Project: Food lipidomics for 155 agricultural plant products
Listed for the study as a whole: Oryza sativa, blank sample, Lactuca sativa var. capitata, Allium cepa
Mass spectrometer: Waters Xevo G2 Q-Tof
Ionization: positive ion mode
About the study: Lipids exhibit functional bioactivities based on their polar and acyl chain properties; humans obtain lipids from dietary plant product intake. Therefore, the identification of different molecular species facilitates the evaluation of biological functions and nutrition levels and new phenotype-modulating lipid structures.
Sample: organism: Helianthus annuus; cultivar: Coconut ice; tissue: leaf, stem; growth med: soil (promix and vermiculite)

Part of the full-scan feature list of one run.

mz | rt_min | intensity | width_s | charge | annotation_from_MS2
597.487 | 4.63 | 1.7e3 | 9 | - |
808.590 | 4.63 | 1.6e3 | 8 | - |
770.571 | 4.65 | 3.2e3 | 8 | 1 |
889.510 | 4.65 | 3.0e3 | 6 | 1 |
809.590 | 4.65 | 1.5e3 | 6 | - |
844.660 | 4.65 | 1.4e3 | 8 | - |
537.535 | 4.67 | 9.2e3 | 5 | 1 |
774.602 | 4.67 | 4.1e3 | 10 | 1 |
569.432 | 4.69 | 3.0e3 | 10 | - |
907.521 | 4.71 | 6.3e4 | 5 | 1 |
885.554 | 4.71 | 2.7e3 | 8 | 1 |
568.429 | 4.71 | 2.5e3 | 12 | - |
776.616 | 4.74 | 2.5e4 | 8 | 1 |
608.524 | 4.76 | 1.6e5 | 7 | 1 |
591.499 | 4.76 | 2.3e4 | 12 | - |
650.568 | 4.76 | 5.4e3 | 6 | - |
906.511 | 4.76 | 2.3e3 | 9 | - |
261.223 | 4.76 | 1.5e3 | 6 | - |
714.500 | 4.76 | 1.5e3 | 12 | - |
622.546 | 4.76 | 1.4e3 | 8 | - |
816.655 | 4.80 | 5.0e4 | 8 | 1 |
429.373 | 4.80 | 7.0e3 | 11 | 1 |
573.488 | 4.80 | 6.0e3 | 10 | - |
800.625 | 4.80 | 4.5e3 | 10 | - |
634.541 | 4.83 | 9.5e4 | 8 | 1 |
812.616 | 4.83 | 1.2e4 | 22 | 1 | PC 38:3, C46H86NO8P [M+H]+
617.514 | 4.83 | 8.1e3 | 8 | 1 |
639.493 | 4.83 | 2.2e3 | 7 | - |
445.367 | 4.83 | 2.0e3 | 10 | - |
676.587 | 4.83 | 1.7e3 | 8 | - |
675.571 | 4.87 | 1.5e3 | 9 | - |
599.505 | 4.90 | 3.4e3 | 8 | 1 |
451.356 | 4.90 | 3.2e3 | 5 | 1 |
950.594 | 4.90 | 1.4e3 | 9 | - |
891.529 | 4.92 | 2.7e4 | 5 | 1 |
800.663 | 4.92 | 5.9e3 | 5 | - |
869.557 | 4.92 | 2.7e3 | 4 | - |
890.523 | 4.94 | 4.8e3 | 7 | - |
790.628 | 4.94 | 4.0e3 | 7 | 1 |
660.552 | 4.94 | 1.5e3 | 6 | - |
788.616 | 4.98 | 1.5e4 | 12 | 1 | PC 36:1, C44H86NO8P [M+H]+
998.724 | 4.98 | 1.7e3 | 5 | 1 |
784.589 | 5.00 | 2.9e3 | 12 | - |
622.536 | 5.00 | 1.4e3 | 8 | - |
830.672 | 5.03 | 1.6e4 | 6 | 1 |
610.465 | 5.03 | 2.5e3 | 12 | - |
610.541 | 5.05 | 2.6e5 | 7 | 1 | C37H72NO5+
663.455 | 5.05 | 3.5e4 | 7 | 1 | Tris(2,4-di-tert-butylphenyl)phosphate, C42H63O4P [M+H]+
313.274 | 5.05 | 2.5e4 | 7 | - |
337.274 | 5.05 | 1.8e4 | 7 | - |
593.515 | 5.05 | 1.2e4 | 7 | 1 |
680.481 | 5.05 | 1.1e4 | 7 | 1 |
615.497 | 5.05 | 9.5e3 | 7 | - |
440.447 | 5.05 | 7.2e3 | 7 | - |
909.537 | 5.05 | 6.0e3 | 8 | 1 |
721.510 | 5.05 | 5.1e3 | 8 | - |
772.585 | 5.05 | 5.0e3 | 8 | 1 |
651.569 | 5.05 | 4.4e3 | 7 | - |
423.420 | 5.05 | 4.3e3 | 5 | - |
263.237 | 5.05 | 3.1e3 | 6 | - |
631.470 | 5.05 | 3.1e3 | 5 | - |
1208.013 | 5.05 | 2.9e3 | 6 | - |
575.504 | 5.09 | 2.1e4 | 11 | 1 |
652.585 | 5.09 | 4.8e3 | 9 | - |
925.537 | 5.09 | 1.9e3 | 8 | 1 |
636.557 | 5.14 | 2.6e4 | 6 | 1 | C39H74NO5+
885.554 | 5.14 | 2.0e4 | 6 | 1 |
886.554 | 5.14 | 1.2e4 | 14 | - |
814.635 | 5.14 | 1.2e4 | 9 | 1 | C46H88NO8P [M+H]+
553.443 | 5.14 | 3.5e3 | 9 | - |
619.532 | 5.14 | 1.7e3 | 8 | - |
654.606 | 5.18 | 1.4e4 | 9 | - |
1547.147 | 5.18 | 4.8e3 | 5 | - |
893.544 | 5.21 | 6.8e5 | 10 | 1 |
1341.320 | 5.21 | 2.0e3 | 6 | 2 |
894.437 | 5.23 | 7.9e3 | 6 | - |
1340.825 | 5.23 | 2.5e3 | 8 | 1 |
892.537 | 5.24 | 9.1e4 | 6 | - |
893.428 | 5.24 | 7.8e3 | 8 | - |
570.444 | 5.26 | 6.6e3 | 13 | 1 |
937.534 | 5.26 | 4.7e3 | 6 | 1 |
891.528 | 5.26 | 4.6e3 | 9 | - |
637.567 | 5.26 | 2.7e3 | 7 | - |
844.688 | 5.28 | 5.4e4 | 7 | 1 | C48H93NO10 [M+H]+
907.525 | 5.28 | 5.2e3 | 9 | 1 |
798.604 | 5.28 | 3.5e3 | 7 | 1 |
683.638 | 5.28 | 2.1e3 | 7 | - |
885.559 | 5.30 | 4.5e3 | 7 | - |
1018.745 | 5.30 | 3.5e3 | 7 | - |
815.645 | 5.30 | 2.2e3 | 7 | - |
552.433 | 5.34 | 2.5e4 | 16 | 1 |
852.671 | 5.34 | 1.2e4 | 6 | - |
788.623 | 5.34 | 1.9e3 | 9 | 1 |
953.572 | 5.36 | 8.0e3 | 5 | 1 |
758.568 | 5.36 | 3.6e3 | 49 | 1 | PC 34:2, C42H80NO8P [M+H]+
612.555 | 5.38 | 2.0e4 | 5 | 1 | DG 34:1, C37H70O5 [M+NH4]+
828.690 | 5.38 | 1.0e4 | 10 | 1 |
429.373 | 5.38 | 5.2e3 | 8 | 1 |
577.515 | 5.38 | 2.2e3 | 8 | - |
313.272 | 5.38 | 1.9e3 | 6 | - |
638.608 | 5.41 | 1.9e4 | 6 | 1 |
551.427 | 5.41 | 2.0e3 | 11 | - |
749.623 | 5.44 | 2.0e4 | 9 | 1 |
535.429 | 5.44 | 1.6e4 | 12 | 1 |
784.659 | 5.44 | 1.3e4 | 10 | 1 |
668.619 | 5.44 | 8.8e3 | 7 | 1 |
536.432 | 5.44 | 7.8e3 | 15 | 1 |
873.532 | 5.44 | 2.8e3 | 5 | - |
876.541 | 5.44 | 1.7e3 | 9 | - |
976.737 | 5.44 | 1.6e3 | 9 | - |
841.657 | 5.47 | 5.0e3 | 18 | - |
551.422 | 5.47 | 2.3e3 | 27 | - |
748.622 | 5.47 | 1.9e3 | 9 | - |
815.633 | 5.47 | 1.5e3 | 10 | - |
858.704 | 5.50 | 1.3e4 | 6 | 1 | C49H95NO10 [M+H]+
812.621 | 5.50 | 3.1e3 | 16 | - |
951.600 | 5.50 | 1.9e3 | 22 | - |
782.574 | 5.50 | 1.7e3 | 18 | - |
638.571 | 5.53 | 2.9e4 | 8 | 1 | DG 36:2, C39H72O5 [M+NH4]+
800.614 | 5.53 | 2.2e4 | 10 | 1 | PE 40:2, C45H86NO8P [M+H]+
852.673 | 5.53 | 8.9e3 | 7 | 1 |
341.304 | 5.53 | 2.2e3 | 11 | - |
893.541 | 5.56 | 1.5e5 | 8 | 1 |
892.532 | 5.56 | 1.5e4 | 7 | - |
829.694 | 5.58 | 1.8e3 | 9 | 1 |
451.450 | 5.60 | 3.1e3 | 5 | - |
640.622 | 5.60 | 3.0e3 | 4 | 1 |
603.532 | 5.60 | 2.0e3 | 5 | 1 |
873.580 | 5.60 | 1.8e3 | 25 | - |
664.585 | 5.60 | 1.7e3 | 4 | - |
468.475 | 5.61 | 9.3e3 | 5 | 1 |
670.634 | 5.63 | 2.1e3 | 4 | - |
859.642 | 5.63 | 1.7e3 | 7 | - |
690.510 | 5.63 | 1.6e3 | 14 | - |
854.682 | 5.65 | 7.5e4 | 6 | 1 | C53H92NO7+
915.562 | 5.65 | 1.8e3 | 7 | - |
1575.183 | 5.65 | 1.8e3 | 7 | - |
682.631 | 5.68 | 1.1e5 | 6 | 1 | C42H83NO5 [M+H]+
652.619 | 5.68 | 1.5e4 | 8 | 1 | C41H81NO4 [M+H]+
553.435 | 5.70 | 5.4e3 | 10 | - |
780.553 | 5.70 | 1.7e3 | 43 | 1 |
816.658 | 5.72 | 3.8e3 | 8 | 1 |
872.714 | 5.75 | 2.7e4 | 8 | 1 | C50H97NO10 [M+H]+
826.629 | 5.75 | 1.2e4 | 10 | 1 | PE 42:3, C47H88NO8P [M+H]+
710.661 | 5.75 | 2.7e3 | 12 | - |
664.583 | 5.75 | 2.2e3 | 7 | - |
842.665 | 5.78 | 3.3e4 | 12 | 1 | PC 40:2, C48H92NO8P [M+H]+
814.628 | 5.78 | 1.2e4 | 8 | 1 | C46H89NO8P+
1046.771 | 5.78 | 1.0e4 | 6 | 1 | C57H108NO15+
869.553 | 5.78 | 4.7e3 | 6 | 1 |
887.562 | 5.78 | 3.2e3 | 10 | - |
1051.730 | 5.78 | 2.5e3 | 6 | - |
756.549 | 5.78 | 2.0e3 | 13 | 1 |
759.578 | 5.78 | 2.0e3 | 11 | - |
782.567 | 5.78 | 1.6e3 | 31 | - |
1052.774 | 5.83 | 1.2e4 | 7 | 1 |
830.682 | 5.86 | 2.0e4 | 6 | 1 | C51H92NO7+
684.647 | 5.86 | 1.1e4 | 6 | 1 |
395.365 | 5.86 | 2.9e3 | 7 | - |
519.295 | 5.88 | 2.1e3 | 6 | - |
640.584 | 5.88 | 1.9e3 | 3 | - |
666.636 | 5.91 | 7.0e4 | 6 | 1 | C42H84NO4+
724.686 | 5.91 | 3.0e3 | 6 | 1 |
696.647 | 5.93 | 1.2e4 | 6 | 1 |
798.635 | 5.93 | 3.6e3 | 9 | 1 |
397.380 | 5.93 | 2.4e3 | 7 | 1 |
856.697 | 5.95 | 8.0e4 | 7 | 1 | *OCC1OC(OC2CCC3(C)C(=CCC4C3CCC3(C)C(C(C)CCC(CC)C(C)C)CCC43)C2)C(O)C(O)C1O with * = one 18:2 acyl chain, C53H90O7 [M+NH4]+
868.676 | 5.95 | 1.0e4 | 15 | 1 | PC 42:3, C50H94NO8P [M+H]+
1047.796 | 5.97 | 1.7e3 | 6 | 1 |
818.684 | 6.00 | 1.7e4 | 7 | 1 | C50H92NO7+
828.644 | 6.03 | 5.0e4 | 8 | 1 | PE 42:2, C47H90NO8P [M+H]+
830.677 | 6.03 | 3.3e4 | 8 | 1 |
519.475 | 6.06 | 6.9e3 | 8 | 1 |
784.654 | 6.06 | 3.4e3 | 12 | - |
395.366 | 6.06 | 1.8e3 | 11 | - |
871.570 | 6.09 | 5.6e5 | 9 | 1 |
669.654 | 6.09 | 3.0e3 | 9 | - |
714.505 | 6.09 | 1.9e3 | 57 | 1 |
1054.783 | 6.10 | 3.0e3 | 5 | 1 |
844.707 | 6.10 | 2.3e3 | 8 | - |
844.671 | 6.10 | 2.1e3 | 23 | 1 |
747.605 | 6.13 | 5.8e3 | 14 | 1 |
690.504 | 6.13 | 2.2e3 | 64 | - |
832.698 | 6.15 | 8.6e4 | 7 | 1 | Sitoindoside I, C51H90O7 [M+NH4]+
397.381 | 6.15 | 1.0e4 | 7 | 1 | C29H49+
1022.783 | 6.15 | 7.8e3 | 6 | 1 |
569.432 | 6.15 | 6.3e3 | 14 | 1 |
568.428 | 6.15 | 3.7e3 | 9 | - |
710.663 | 6.18 | 2.2e4 | 5 | 1 |
782.644 | 6.18 | 9.0e3 | 14 | 1 |
680.652 | 6.18 | 7.3e3 | 5 | 1 |
401.289 | 6.18 | 4.0e3 | 11 | - |
782.638 | 6.20 | 6.0e3 | 14 | 1 |
1048.798 | 6.20 | 5.4e3 | 8 | 1 |
1049.798 | 6.20 | 3.6e3 | 7 | 1 |
570.433 | 6.20 | 2.1e3 | 17 | 1 |
882.696 | 6.20 | 1.7e3 | 9 | 1 |
900.751 | 6.22 | 5.2e3 | 6 | 1 |
870.692 | 6.24 | 2.9e4 | 15 | 1 |
854.668 | 6.24 | 1.8e3 | 6 | 1 |
